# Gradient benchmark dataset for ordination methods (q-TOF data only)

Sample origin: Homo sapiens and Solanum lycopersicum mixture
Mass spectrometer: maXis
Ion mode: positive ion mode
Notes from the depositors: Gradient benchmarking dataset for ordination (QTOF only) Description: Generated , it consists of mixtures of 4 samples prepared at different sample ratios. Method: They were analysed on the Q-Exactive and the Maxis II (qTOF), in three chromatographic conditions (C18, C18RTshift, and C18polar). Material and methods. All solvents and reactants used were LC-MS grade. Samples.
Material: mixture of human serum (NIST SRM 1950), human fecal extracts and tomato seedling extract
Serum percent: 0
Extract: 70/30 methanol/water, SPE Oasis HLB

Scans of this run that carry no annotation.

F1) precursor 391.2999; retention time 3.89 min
Mz=215.180 abundance=100
Mz=327.269 abundance=42
Mz=355.264 abundance=35
Mz=309.257 abundance=31
Mz=201.163 abundance=26
Mz=147.115 abundance=23
Mz=213.164 abundance=22
Mz=199.147 abundance=20
Mz=159.116 abundance=19
Mz=216.182 abundance=19
Mz=187.148 abundance=19
Mz=161.132 abundance=18
Mz=145.100 abundance=16
Mz=133.101 abundance=16
Mz=337.252 abundance=15
Mz=107.084 abundance=13
Mz=119.085 abundance=13
Mz=149.132 abundance=12
Mz=105.069 abundance=11
Mz=243.174 abundance=10
Mz=261.185 abundance=10
Mz=185.134 abundance=10

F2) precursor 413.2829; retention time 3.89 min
Mz=155.012 abundance=100
Mz=109.102 abundance=77
Mz=215.179 abundance=48
Mz=213.167 abundance=44
Mz=175.150 abundance=42
Mz=187.147 abundance=39
Mz=272.223 abundance=38
Mz=201.165 abundance=36
Mz=396.316 abundance=35
Mz=135.116 abundance=34
Mz=271.231 abundance=32
Mz=145.100 abundance=32
Mz=185.126 abundance=29
Mz=227.183 abundance=29
Mz=339.268 abundance=27
Mz=161.132 abundance=26
Mz=225.162 abundance=23
Mz=211.148 abundance=23
Mz=119.087 abundance=23
Mz=411.151 abundance=22
Mz=133.100 abundance=21
Mz=411.253 abundance=21

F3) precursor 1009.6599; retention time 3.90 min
Mz=315.167 abundance=100
Mz=619.345 abundance=100
Mz=620.350 abundance=34
Mz=327.170 abundance=28
Mz=180.103 abundance=24
Mz=202.080 abundance=16
Mz=316.174 abundance=14
Mz=619.279 abundance=13
Mz=155.070 abundance=13
Mz=173.089 abundance=10
Mz=635.310 abundance=8
Mz=205.093 abundance=8
Mz=328.170 abundance=7
Mz=246.095 abundance=7
Mz=141.056 abundance=7
Mz=217.105 abundance=7
Mz=111.045 abundance=6
Mz=205.114 abundance=6
Mz=617.326 abundance=6
Mz=563.283 abundance=6
Mz=620.297 abundance=6
Mz=517.361 abundance=6

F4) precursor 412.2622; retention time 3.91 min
Mz=271.227 abundance=100
Mz=155.009 abundance=84
Mz=98.983 abundance=44
Mz=240.226 abundance=20
Mz=346.311 abundance=16
Mz=161.132 abundance=16
Mz=396.318 abundance=16
Mz=272.231 abundance=13
Mz=145.099 abundance=12
Mz=156.013 abundance=10
Mz=253.198 abundance=10
Mz=149.132 abundance=10
Mz=227.182 abundance=10
Mz=273.233 abundance=10
Mz=410.306 abundance=10
Mz=135.115 abundance=9
Mz=123.120 abundance=8
Mz=183.116 abundance=8
Mz=174.101 abundance=8
Mz=185.131 abundance=7
Mz=215.204 abundance=7
Mz=108.081 abundance=7

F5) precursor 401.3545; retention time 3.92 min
Mz=401.358 abundance=100
Mz=147.117 abundance=71
Mz=159.116 abundance=61
Mz=161.132 abundance=61
Mz=121.101 abundance=54
Mz=133.101 abundance=52
Mz=213.163 abundance=47
Mz=189.166 abundance=47
Mz=105.071 abundance=46
Mz=177.129 abundance=45
Mz=119.085 abundance=43
Mz=133.970 abundance=42
Mz=329.298 abundance=41
Mz=383.325 abundance=39
Mz=135.114 abundance=36
Mz=129.064 abundance=36
Mz=91.057 abundance=35
Mz=109.103 abundance=35
Mz=107.087 abundance=32
Mz=201.161 abundance=31
Mz=145.103 abundance=30
Mz=199.129 abundance=30

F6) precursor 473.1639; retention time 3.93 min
Mz=205.157 abundance=100
Mz=201.162 abundance=84
Mz=187.145 abundance=81
Mz=199.145 abundance=79
Mz=203.177 abundance=68
Mz=175.146 abundance=53
Mz=131.084 abundance=52
Mz=177.165 abundance=52
Mz=361.136 abundance=52
Mz=161.131 abundance=49
Mz=407.337 abundance=46
Mz=219.170 abundance=43
Mz=135.117 abundance=39
Mz=189.165 abundance=37
Mz=173.132 abundance=34
Mz=445.114 abundance=34
Mz=188.153 abundance=30
Mz=255.208 abundance=29
Mz=441.106 abundance=29
Mz=471.299 abundance=29
Mz=191.146 abundance=28
Mz=120.093 abundance=28

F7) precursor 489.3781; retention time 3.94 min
Mz=205.159 abundance=100
Mz=201.164 abundance=62
Mz=189.164 abundance=61
Mz=219.175 abundance=51
Mz=407.334 abundance=45
Mz=187.148 abundance=25
Mz=175.147 abundance=23
Mz=177.163 abundance=23
Mz=425.342 abundance=22
Mz=207.176 abundance=18
Mz=203.179 abundance=16
Mz=159.117 abundance=16
Mz=161.133 abundance=16
Mz=408.337 abundance=15
Mz=206.162 abundance=15
Mz=163.115 abundance=14
Mz=453.337 abundance=13
Mz=191.181 abundance=12
Mz=202.167 abundance=11
Mz=145.101 abundance=11
Mz=147.119 abundance=10
Mz=133.099 abundance=10

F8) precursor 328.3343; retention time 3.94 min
Mz=175.040 abundance=100
Mz=188.164 abundance=54
Mz=123.044 abundance=34
Mz=186.221 abundance=32
Mz=185.057 abundance=23
Mz=243.064 abundance=18
Mz=147.045 abundance=16
Mz=170.157 abundance=15
Mz=176.040 abundance=13
Mz=227.106 abundance=11
Mz=157.063 abundance=11
Mz=164.110 abundance=10
Mz=189.167 abundance=9
Mz=163.038 abundance=9
Mz=135.085 abundance=9
Mz=208.166 abundance=9
Mz=143.084 abundance=9
Mz=277.150 abundance=8
Mz=105.033 abundance=8
Mz=175.146 abundance=8
Mz=246.144 abundance=8
Mz=155.082 abundance=8

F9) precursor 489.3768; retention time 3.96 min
Mz=205.159 abundance=100
Mz=201.164 abundance=57
Mz=189.163 abundance=46
Mz=407.331 abundance=42
Mz=219.174 abundance=35
Mz=187.148 abundance=27
Mz=175.148 abundance=24
Mz=177.164 abundance=22
Mz=147.116 abundance=19
Mz=161.130 abundance=18
Mz=207.174 abundance=18
Mz=159.116 abundance=17
Mz=145.101 abundance=16
Mz=202.167 abundance=15
Mz=203.178 abundance=15
Mz=425.342 abundance=14
Mz=408.330 abundance=13
Mz=191.179 abundance=13
Mz=220.177 abundance=13
Mz=163.110 abundance=13
Mz=133.101 abundance=12
Mz=135.116 abundance=11

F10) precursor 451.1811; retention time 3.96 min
Mz=288.042 abundance=100
Mz=334.081 abundance=71
Mz=208.060 abundance=69
Mz=176.035 abundance=57
Mz=260.047 abundance=56
Mz=86.059 abundance=50
Mz=419.136 abundance=44
Mz=316.075 abundance=31
Mz=290.035 abundance=30
Mz=270.033 abundance=30
Mz=262.044 abundance=27
Mz=336.084 abundance=24
Mz=243.045 abundance=23
Mz=205.159 abundance=18
Mz=244.050 abundance=18
Mz=209.080 abundance=17
Mz=216.053 abundance=17
Mz=335.093 abundance=17
Mz=306.049 abundance=16
Mz=135.117 abundance=16
Mz=449.250 abundance=15
Mz=252.068 abundance=15

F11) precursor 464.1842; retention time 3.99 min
Mz=270.141 abundance=100
Mz=282.141 abundance=44
Mz=296.157 abundance=38
Mz=386.186 abundance=37
Mz=297.162 abundance=36
Mz=256.126 abundance=25
Mz=271.143 abundance=24
Mz=257.135 abundance=22
Mz=254.109 abundance=17
Mz=268.124 abundance=17
Mz=255.113 abundance=15
Mz=201.080 abundance=15
Mz=283.146 abundance=14
Mz=298.170 abundance=12
Mz=258.140 abundance=11
Mz=376.148 abundance=10
Mz=385.180 abundance=10
Mz=300.148 abundance=10
Mz=342.122 abundance=9
Mz=272.151 abundance=9
Mz=387.194 abundance=9
Mz=269.134 abundance=8

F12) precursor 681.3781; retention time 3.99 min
Mz=378.153 abundance=100
Mz=243.090 abundance=28
Mz=379.155 abundance=19
Mz=377.142 abundance=11
Mz=564.269 abundance=8
Mz=563.255 abundance=5
Mz=413.264 abundance=4
Mz=116.069 abundance=3
Mz=380.157 abundance=3
Mz=414.273 abundance=3
Mz=348.254 abundance=3
Mz=199.110 abundance=2
Mz=126.091 abundance=2
Mz=537.259 abundance=2
Mz=489.176 abundance=2
Mz=108.081 abundance=2
Mz=245.086 abundance=2
